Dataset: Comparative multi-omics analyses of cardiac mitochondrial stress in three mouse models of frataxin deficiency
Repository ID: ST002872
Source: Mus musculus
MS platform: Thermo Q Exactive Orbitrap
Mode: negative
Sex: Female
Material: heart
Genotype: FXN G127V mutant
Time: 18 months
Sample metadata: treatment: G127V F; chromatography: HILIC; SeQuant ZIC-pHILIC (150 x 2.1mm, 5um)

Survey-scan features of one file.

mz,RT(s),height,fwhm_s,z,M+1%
167.837,286,2.3e4,38,-,-
128.040,286,2.2e4,42,-,-
112.056,286,2.0e4,53,-,-
193.023,286,2.0e4,16,-,-
151.021,286,1.6e4,20,-,-
141.023,286,1.4e4,28,-,-
269.249,286,1.3e4,18,-,-
125.900,287,2.8e4,28,-,-
293.176,287,1.8e4,145,-,-
127.034,287,1.7e4,104,-,-
195.997,287,1.5e4,16,-,-
154.034,287,1.4e4,24,-,-
171.831,287,1.3e4,24,-,-
198.054,289,6.5e4,17,-,-
109.001,289,3.8e4,78,-,-
112.987,289,2.7e4,35,-,-
200.051,289,2.7e4,17,-,-
192.103,289,2.4e4,48,-,-
168.978,289,2.2e4,17,-,-
222.098,290,5.4e4,16,-,-
203.092,290,2.3e4,22,-,-
187.015,290,1.2e4,13,-,-
147.066,292,1.6e4,21,-,-
119.039,292,1.6e4,18,-,-
128.031,292,1.5e4,10,-,-
303.037,292,1.5e4,18,-,-
132.982,294,2.4e4,156,-,-
135.056,294,1.5e4,13,-,-
154.026,295,4.2e4,53,-,-
151.008,295,1.5e4,28,-,-
203.046,295,1.4e4,29,-,-
83.050,295,1.3e4,9,-,-
389.291,295,1.3e4,59,-,-
170.833,296,7.1e4,94,-,-
238.087,296,1.7e4,14,-,-
202.014,296,1.3e4,17,-,-
144.992,296,1.3e4,13,-,-
207.085,298,1.3e4,10,-,-
322.003,298,1.3e4,12,-,-
151.021,298,1.3e4,6,-,-
